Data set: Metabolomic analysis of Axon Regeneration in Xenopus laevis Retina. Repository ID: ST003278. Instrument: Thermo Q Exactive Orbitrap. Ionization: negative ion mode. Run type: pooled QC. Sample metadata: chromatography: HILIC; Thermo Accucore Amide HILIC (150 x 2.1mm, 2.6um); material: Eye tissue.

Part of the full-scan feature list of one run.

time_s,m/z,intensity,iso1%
764,172.940,2.0e3,-
764,259.001,1.9e3,-
764,174.839,1.8e3,-
764,75.007,1.6e3,-
764,131.035,1.4e3,-
764,243.009,1.4e3,-
764,173.006,1.3e3,-
764,81.977,1.0e3,-
764,223.083,8.3e2,-
766,134.864,9.1e4,-
766,134.865,5.2e4,-
766,136.862,4.4e4,-
766,187.860,4.4e4,-
766,158.846,3.3e4,-
766,189.857,2.8e4,-
766,204.944,2.5e4,-
766,170.870,2.2e4,-
766,155.873,2.1e4,-
766,180.972,1.8e4,-
766,190.928,1.7e4,-
766,221.852,1.6e4,-
766,136.861,1.6e4,-
766,172.867,1.4e4,-
766,180.899,1.2e4,-
766,123.901,9.1e3,-
766,211.065,9.0e3,-
766,157.871,8.2e3,-
766,135.970,7.9e3,-
766,129.975,7.7e3,-
766,255.822,7.1e3,-
766,248.960,6.8e3,-
766,174.955,6.3e3,-
766,257.819,5.8e3,-
766,232.109,5.4e3,-
766,223.849,5.2e3,-
766,383.157,5.0e3,18
766,146.965,4.7e3,-
766,223.798,4.2e3,-
766,170.943,4.2e3,-
766,119.946,3.9e3,-
